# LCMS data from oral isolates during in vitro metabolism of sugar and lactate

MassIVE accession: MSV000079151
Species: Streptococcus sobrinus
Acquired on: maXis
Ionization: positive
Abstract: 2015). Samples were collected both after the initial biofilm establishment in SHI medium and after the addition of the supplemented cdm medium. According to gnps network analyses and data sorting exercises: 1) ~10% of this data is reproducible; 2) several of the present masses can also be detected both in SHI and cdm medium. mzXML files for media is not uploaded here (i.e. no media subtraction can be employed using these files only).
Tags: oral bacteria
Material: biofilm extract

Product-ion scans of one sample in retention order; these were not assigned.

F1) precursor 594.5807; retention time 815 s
<mzs>310.310 173.078 328.318 311.303 594.580 592.411 150.125 591.562 591.451 151.130 391.892 249.173 592.582 255.229 175.079 592.349 330.317 167.992 445.204 461.099 555.458 553.407 296.290 590.410 123.119 300.291 389.270 252.875 312.312 320.862 551.534 172.121 178.128 329.317 244.085 310.368</mzs>
<intensities>100 44 43 32 25 19 18 15 14 14 13 13 13 12 11 11 11 11 11 11 10 10 10 10 10 10 10 9 9 9 9 9 9 9 9 9</intensities>

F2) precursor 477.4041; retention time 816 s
<mzs>477.403 256.265 475.390 228.237 284.289 475.415 111.122 475.320 109.096 173.089 217.104 447.803 308.293 135.008 226.945 431.326 457.150 271.974 456.253 149.130 242.260 474.355 439.294 200.149 441.278 150.118 268.307 270.984 475.804 475.115 437.282 437.338 447.373 310.077 172.116 191.117</mzs>
<intensities>100 53 31 27 20 18 16 16 15 14 14 14 14 13 13 13 13 13 13 12 12 12 12 12 12 12 12 12 12 11 11 11 11 11 10 10</intensities>

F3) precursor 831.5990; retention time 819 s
<mzs>831.593 264.271 810.685 648.631 146.980 226.949 828.619 811.688 184.075 252.268 652.612 650.521 721.480 630.628 632.615 720.479 631.639 265.273 244.166 216.139 456.925 607.328 827.765 719.460 794.980 282.273 619.632 812.683 122.095 828.720 240.189 219.111 261.129 150.121 411.456 829.760</mzs>
<intensities>100 63 37 28 21 21 20 19 19 18 16 16 15 14 13 13 13 12 12 12 12 11 11 11 11 11 11 11 11 11 10 10 10 10 10 10</intensities>

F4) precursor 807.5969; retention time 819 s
<mzs>807.594 524.323 184.068 158.965 217.106 398.302 523.323 525.325 667.474 417.071 441.298 196.116 172.111 449.059 805.440 805.534 805.549 367.287 492.192 687.006 188.980 381.157 552.633 283.311 493.247 204.079 728.806 648.095 147.980 243.945 626.573 184.888 723.390 488.327 591.576 760.499</mzs>
<intensities>100 24 22 20 20 16 16 15 15 15 14 14 14 14 14 13 13 13 12 12 12 12 12 11 11 11 11 11 11 11 10 10 10 10 10 10</intensities>

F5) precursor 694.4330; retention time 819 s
<mzs>424.141 694.434 150.126 425.141 648.109 648.452 431.339 657.479 648.774 136.121 426.145 637.550 692.600 466.539 359.215 649.099 172.117 206.889 216.912 130.157 381.266 493.261 564.519 691.505 625.472 691.550 267.047 690.835 663.446 158.963 459.336 420.888 447.306 200.955 281.308 512.378</mzs>
<intensities>100 52 34 27 16 16 15 14 14 13 13 13 13 12 12 12 12 12 12 11 11 11 11 11 11 11 11 10 10 10 10 10 10 10 10 10</intensities>

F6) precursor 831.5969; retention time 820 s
<mzs>831.600 264.268 810.675 607.352 811.676 265.281 410.471 794.434 762.527 184.074 244.166 309.223 720.481 282.286 589.338 267.086 648.613 719.463 651.584 211.058 649.623 666.638 522.605 217.108 814.622 226.963 703.525 463.367 151.127 215.157 631.630 763.567 216.180 783.446 136.114 466.531</mzs>
<intensities>100 53 21 19 17 16 16 15 15 13 12 12 12 11 11 11 11 11 11 10 10 10 10 10 10 10 10 9 9 9 9 9 9 9 9 9</intensities>

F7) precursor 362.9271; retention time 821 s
<mzs>284.295 158.964 226.951 102.091 155.109 166.156 144.139 130.123 228.227 214.939 350.192 228.961 361.104 225.882 305.212 322.275 294.908 283.945 361.168 226.017 286.122 282.308 285.146 281.085 308.108</mzs>
<intensities>100 67 34 13 13 12 11 11 9 9 8 8 7 7 7 7 7 7 6 6 5 5 5 5 5</intensities>

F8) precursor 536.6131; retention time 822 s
<mzs>536.614 264.272 534.506 520.512 533.491 534.392 534.600 236.062 297.185 497.083 534.543 412.329 226.948 282.277 488.429 499.411 150.127 521.499 186.097 336.801 164.138 182.958 243.213 167.990 493.332 199.174 481.343 533.466 266.151 377.267 451.348 471.092 284.301 129.987 174.122 497.287</mzs>
<intensities>100 18 17 15 15 14 13 11 10 10 10 10 9 9 9 9 9 9 9 9 8 8 8 8 8 8 7 7 7 7 7 7 6 6 6 6</intensities>

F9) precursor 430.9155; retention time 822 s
<mzs>388.354 226.952 389.362 390.361 150.133 429.313 158.966 294.935 200.200 304.958 429.357 227.957 228.958 388.141 428.475 413.352 269.986 157.104 234.131 382.281 353.314 428.294 362.884 363.198 388.666 395.092 393.377 412.301</mzs>
<intensities>100 64 28 14 14 12 10 10 9 9 8 8 8 8 8 8 7 7 7 6 6 6 5 4 4 4 4 4</intensities>

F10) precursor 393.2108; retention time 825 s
<mzs>393.212 123.114 263.152 385.334 390.355 184.074 250.085 258.934 340.364 391.174 329.236 391.314 346.264 229.193 264.267 390.268 226.949 311.066 391.203 205.042 391.279</mzs>
<intensities>100 14 13 13 12 10 10 9 9 9 9 8 8 8 8 8 7 7 7 6 5</intensities>

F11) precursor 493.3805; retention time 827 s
<mzs>493.380 282.278 283.282 212.106 451.352 242.285 405.326 452.349 453.302 464.485 295.318 435.328 270.977 474.195 172.113 491.318 455.321 91.053 284.287 389.258 193.004 242.293 271.305 332.970 456.210 490.429 491.394 407.309 491.205 280.801 298.022 304.277 449.396 363.130 453.485 299.995</mzs>
<intensities>100 25 5 4 3 3 3 3 2 2 2 2 2 2 2 2 2 2 2 2 2 2 2 2 2 2 2 2 2 2 2 2 2 2 2 2</intensities>

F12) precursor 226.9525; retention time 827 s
<mzs>225.134 158.968 143.962 184.202 185.172 90.975 145.082 97.098 114.954 140.993 142.158 96.933</mzs>
<intensities>100 67 63 48 42 38 30 29 29 29 29 21</intensities>

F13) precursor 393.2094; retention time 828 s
<mzs>393.212 226.947 138.041 232.119 391.198 240.081 203.986 305.131 243.939 391.114 158.965 185.042 350.301 293.204 323.187 390.166 172.126</mzs>
<intensities>100 15 12 11 10 9 9 8 8 8 7 7 7 6 6 5 4</intensities>

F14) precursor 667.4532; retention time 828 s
<mzs>667.449 264.266 217.105 648.435 150.127 648.626 648.102 649.629 664.217 252.265 342.098 664.561 649.105 662.887 226.957 309.111 516.454 665.492 363.930 664.415 462.241 665.555 249.249 313.190 560.488 608.423 162.122 202.998 382.849 216.148 158.965 211.203 663.451 535.454 200.956 648.784</mzs>
<intensities>100 68 63 56 45 38 35 24 21 20 18 17 16 15 15 15 15 14 13 13 13 13 13 13 13 13 12 12 12 12 12 12 12 12 12 12</intensities>

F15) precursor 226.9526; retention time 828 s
<mzs>158.963 114.953 167.178 143.959 114.129 149.127 171.117 116.970 166.063 225.102 110.104 128.144 184.204</mzs>
<intensities>100 92 90 89 87 87 82 80 70 66 65 65 55</intensities>

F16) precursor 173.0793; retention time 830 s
<mzs>173.079 161.125 144.084 145.075 107.968 135.108 147.091 159.098</mzs>
<intensities>100 10 7 7 6 6 5 5</intensities>

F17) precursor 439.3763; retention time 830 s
<mzs>439.375 437.355 437.241 201.161 175.084 259.203 216.914 172.113 421.353 129.987 158.972 357.151 243.212 397.353 270.975 127.085 169.989 405.363 423.349 434.704 436.288 398.985 243.116</mzs>
<intensities>100 9 7 6 5 5 5 5 5 4 4 4 4 4 4 4 4 4 3 3 3 3 3</intensities>

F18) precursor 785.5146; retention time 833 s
<mzs>785.509 150.127 783.572 184.076 226.948 116.055 217.102 310.933 319.224 134.060 310.160 338.201 388.850 531.345 335.200 783.871 208.142 728.603 744.449 172.113 436.454 559.523 598.557 577.531 135.105 294.928 782.856 646.830 227.956 615.286 782.472</mzs>
<intensities>100 59 38 35 28 24 24 23 23 22 22 21 21 21 20 19 19 19 19 18 18 18 18 18 17 17 17 17 16 16 16</intensities>

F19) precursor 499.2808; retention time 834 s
<mzs>499.279 461.338 226.955 310.314 459.321 479.336 430.917 462.342 457.349 497.491 311.309 415.025 362.926 254.286 468.428 373.219 262.943 463.367 231.138 484.417 173.083 318.137 497.271 418.291 455.336 497.388 326.901 338.330 455.305 157.099 261.129 184.888 424.362 460.329 227.954 272.319</mzs>
<intensities>100 7 5 5 3 2 2 2 2 2 2 2 2 2 1 1 1 1 1 1 1 1 1 1 1 1 1 1 1 1 1 1 1 1 1 1</intensities>

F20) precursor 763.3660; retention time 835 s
<mzs>403.139 763.360 150.127 404.143 184.072 720.423 311.298 151.130 761.592 125.008 338.216 694.471 720.979 759.576 760.563 395.341 760.165 475.323 169.075 693.569 189.150 226.950 261.140 97.104 212.106 167.974 440.263 366.311 719.441 760.869 254.244 625.497 761.492 123.042 561.441 662.463</mzs>
<intensities>100 89 62 52 46 22 21 20 20 20 19 19 19 19 19 18 18 18 18 18 17 17 17 17 17 16 16 16 16 16 15 15 15 14 14 14</intensities>

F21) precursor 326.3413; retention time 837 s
<mzs>326.342 324.150 283.177 324.344 296.125 324.257 243.874 158.960 284.180 311.298 286.310 323.351 246.114 324.312 324.182 238.244 190.980 310.155 283.114 278.940 308.331 284.297 181.105 283.275 96.921 317.151</mzs>
<intensities>100 26 20 18 15 15 14 14 13 13 13 12 12 11 11 10 10 9 9 9 9 8 8 6 5 5</intensities>

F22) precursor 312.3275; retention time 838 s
<mzs>312.327 310.311 310.214 130.001 270.123 142.073 269.159 310.131 243.939 107.089 226.948 107.968 298.143 288.179</mzs>
<intensities>100 15 10 8 8 7 7 7 6 6 6 6 5 5</intensities>

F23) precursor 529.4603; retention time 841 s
<mzs>529.457 527.430 226.950 394.869 282.282 486.400 112.080 136.113 491.198 526.333 409.392 526.427 279.189 284.132 526.633 252.170 255.184 158.977 200.955 327.829 327.995 526.595 485.379 286.213 487.398 274.101 463.379 283.259 150.129 317.221 363.262 215.157 527.502 461.335</mzs>
<intensities>100 27 19 16 14 14 13 13 12 12 12 12 12 12 12 11 11 11 10 10 10 10 10 10 10 9 9 9 9 9 9 9 9 8</intensities>

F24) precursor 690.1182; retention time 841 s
<mzs>687.409 667.786 688.419 667.450 668.119 620.532 619.520 668.457 150.127 136.115 688.518 621.536 225.128 303.214 172.113 687.565 668.025 321.220 200.950 668.236 672.570 217.097 687.511 162.903 173.075 164.145 167.989 575.204 666.766 676.348 420.875 422.870 373.187 216.923 269.234 628.556</mzs>
<intensities>100 92 78 72 55 48 41 31 28 22 19 18 17 17 17 17 16 14 14 12 12 11 11 10 10 10 10 10 10 10 10 10 10 9 9 9</intensities>

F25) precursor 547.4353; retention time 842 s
<mzs>150.124 545.370 545.470 544.552 505.354 545.224 114.048 231.140 243.945 508.546 249.981 254.250 107.967 207.107 343.212 509.543 545.571 502.414 226.963 280.264 460.394 525.356 283.280 151.132 174.108 292.258 430.367 443.383 504.185 418.115 432.335 411.953 545.419</mzs>
<intensities>100 99 84 64 63 57 55 54 53 53 50 50 49 47 47 47 45 45 44 44 44 44 43 42 42 42 42 41 41 41 41 40 39</intensities>

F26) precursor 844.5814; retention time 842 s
<mzs>844.584 150.128 521.592 841.657 297.104 576.488 295.187 298.094 668.513 804.575 774.534 811.579 522.595 774.500 689.621 130.159 336.918 663.881 295.957 362.928 611.898 795.585 814.541 472.917 473.099 487.157 583.288 213.075 218.110 777.380 227.959 235.988 424.504 503.358 664.491 774.619</mzs>
<intensities>100 59 29 25 24 24 21 21 20 20 20 20 19 19 19 18 18 18 18 18 18 18 18 17 17 17 17 17 17 17 16 16 16 16 16 16</intensities>

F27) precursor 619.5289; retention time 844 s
<mzs>619.524 617.571 616.564 290.930 617.490 351.961 539.997 393.970 455.984 616.460 150.127 173.079 616.416 331.951 435.986 616.479 558.003 617.455 282.282 541.005 287.953 290.003 477.976 187.151 391.979 304.068 174.111 311.955 494.005 464.361 581.348 164.957 252.929 226.975 165.026 291.952</mzs>
<intensities>100 65 62 60 58 44 42 39 29 27 25 25 23 22 22 21 21 21 20 19 19 19 19 17 17 17 17 17 16 16 16 15 15 15 15 15</intensities>

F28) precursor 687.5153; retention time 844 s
<mzs>150.128 619.526 668.446 667.787 685.434 667.458 620.530 685.541 668.121 684.638 684.517 685.645 621.528 668.018 265.180 116.051 136.112 239.105 537.920 565.399 608.177 335.228 668.240 123.041 320.291 599.569 433.374 641.526 172.108 240.276 675.360 650.341 278.292</mzs>
<intensities>100 67 52 51 49 48 47 30 30 29 21 20 17 17 15 14 14 14 14 14 14 13 13 13 13 13 12 12 12 12 12 12 11</intensities>

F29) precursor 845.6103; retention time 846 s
<mzs>845.617 297.100 279.086 251.100 776.548 150.128 843.575 233.083 280.085 785.619 842.675 785.577 787.679 844.051 225.108 521.583 333.202 567.895 774.558 774.523 791.549 805.584 122.101 136.121 380.947 520.577 828.323 472.895 828.420 561.318 175.084 520.610 151.130 188.078 259.058 291.235</mzs>
<intensities>100 51 48 38 37 31 31 23 22 22 22 20 20 20 19 18 18 17 17 17 17 16 16 16 16 16 16 15 15 15 15 15 15 15 15 15</intensities>

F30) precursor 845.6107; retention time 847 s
<mzs>279.086 845.609 841.134 843.527 842.493 298.097 843.654 806.983 430.911 150.128 785.575 282.284 217.115 226.952 175.071 163.081 843.588 174.006 496.102 814.524 383.212 136.114 624.842 147.079 234.103 576.842 758.651 124.934 185.988 775.539 158.965 843.731 172.116 261.129 251.093 252.107</mzs>
<intensities>100 52 22 22 22 21 20 20 17 17 17 16 15 15 15 14 14 13 13 13 13 13 13 12 12 12 12 12 12 12 12 12 11 11 11 11</intensities>

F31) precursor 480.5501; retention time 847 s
<mzs>480.549 478.433 441.304 477.431 478.525 270.980 158.965 342.114 477.329 98.063 478.245 249.268 443.339 242.285 441.123 311.314 464.305 478.347 256.266 310.306 438.373 440.960 164.143 216.924 218.925 241.236 478.387 175.949 343.142 371.019 217.100 309.223 351.095 228.266 239.181 150.128</mzs>
<intensities>100 23 15 15 13 11 10 10 10 10 10 10 10 9 9 9 9 9 9 9 9 9 9 9 9 9 9 9 8 8 8 8 8 8 8 8</intensities>

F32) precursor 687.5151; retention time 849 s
<mzs>667.789 667.448 150.127 619.522 685.541 668.121 172.113 668.443 151.131 620.521 685.442 136.111 370.121 215.879 137.107 684.544 277.131 415.025 617.445 684.610 135.106 252.271 645.441 179.073 265.959 662.564 668.797 685.916 238.902 403.222 429.328 461.295 642.494 500.394 429.209 525.347</mzs>
<intensities>100 87 66 64 36 32 28 27 25 23 23 19 18 15 15 15 15 14 14 14 14 14 14 13 13 13 13 13 12 12 12 12 12 12 11 11</intensities>

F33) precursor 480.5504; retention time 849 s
<mzs>480.549 478.432 310.311 478.340 478.372 343.216 477.448 477.411 199.106 443.322 270.971 311.312 413.307 463.347 478.251 158.963 477.351 413.983 263.256 300.115 427.293 270.283 278.884 172.121 437.349 280.208 415.321 442.303 477.299 225.072 439.133 442.126 476.490 240.239</mzs>
<intensities>100 19 14 13 11 11 11 10 9 9 9 9 9 9 9 8 8 8 8 8 8 7 7 7 7 7 7 7 7 7 7 7 7 6</intensities>

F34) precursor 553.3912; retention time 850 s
<mzs>550.626 553.393 551.635 150.130 226.948 216.921 200.950 551.511 425.354 550.532 227.257 551.326 116.057 322.175 512.198 513.394 549.569 550.404 516.520 136.112 256.267 255.235 284.264 265.956 512.239 534.584 551.379 304.197 469.518 282.960 352.166 550.694 551.557 538.516 226.253 358.254</mzs>
<intensities>100 55 37 18 17 17 15 15 14 14 14 14 14 13 13 13 12 12 12 11 11 11 11 11 11 10 10 10 10 10 10 10 10 10 10 10</intensities>

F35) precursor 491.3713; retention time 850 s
<mzs>489.429 242.248 488.432 491.372 226.946 216.920 310.308 452.418 266.297 311.829 317.321 422.334 217.111 354.370 352.884 200.952 210.957 243.942 284.297 448.199 324.335 184.125 352.802 451.001 226.968 242.075 261.245 111.118 408.318 256.262 270.277 242.288 311.312 421.219 238.260 298.301</mzs>
<intensities>100 72 68 50 48 39 39 38 36 35 35 34 34 33 32 31 31 31 31 31 29 28 28 28 27 27 27 27 27 26 26 26 25 24 24 24</intensities>

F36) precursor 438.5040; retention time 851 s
<mzs>438.501 436.303 95.088 394.819 97.104 126.127 199.143 407.313 436.484 436.367 245.197 158.103 205.110 232.972 113.128 124.119 421.358 256.298 397.303 415.378 216.919 147.117 334.140 420.214 235.039 172.119 227.071</mzs>
<intensities>100 11 10 10 9 8 8 8 8 8 7 7 7 7 7 7 6 6 6 6 5 5 5 5 5 5 4</intensities>

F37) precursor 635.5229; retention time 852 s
<mzs>632.559 633.561 633.471 150.128 362.925 633.166 323.249 334.166 173.077 310.307 430.919 429.331 464.503 593.469 194.164 226.949 464.962 116.056 172.113 546.517 193.045 324.240 431.351 147.009 588.453 294.942 569.445 137.135 427.142 158.964 275.276 594.320 632.468 417.278 418.409 594.466</mzs>
<intensities>100 61 23 16 15 14 12 11 10 10 8 8 8 8 7 7 7 7 7 7 6 6 6 6 6 6 6 6 6 6 6 6 6 6 6 6</intensities>

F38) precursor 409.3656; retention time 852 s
<mzs>409.365 184.074 324.269 222.010 116.049 158.967 215.131 270.987 255.118 346.868 362.303 389.023 211.154 270.244 297.892 187.146 308.926 267.200 407.239 196.118 266.290 285.244 271.243 367.138 407.350 325.272 407.309 273.782 349.185</mzs>
<intensities>100 15 10 9 8 8 8 8 8 8 8 8 7 7 7 6 6 6 6 6 6 5 5 5 5 4 4 4 4</intensities>

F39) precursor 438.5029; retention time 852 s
<mzs>438.501 284.294 266.160 284.918 167.995 267.272 270.077 408.426 227.182 260.933 283.241 436.394 109.098 241.168 257.223 369.384 434.374 243.939 420.365 116.064 399.204 169.988 286.314 167.006 260.168 421.456 434.473 436.301 175.148 204.987 370.072 397.123 419.326 190.167 308.149 352.398</mzs>
<intensities>100 7 6 5 5 5 5 5 5 5 5 5 5 4 4 4 4 4 4 4 4 4 4 4 4 4 4 4 3 3 3 3 3 3 3 3</intensities>

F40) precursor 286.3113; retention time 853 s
<mzs>286.311 217.105 269.113 284.301 240.149 271.108 134.085 266.293 216.927 284.139 268.223 239.137 284.330</mzs>
<intensities>100 14 14 12 11 11 10 10 9 9 9 9 8</intensities>
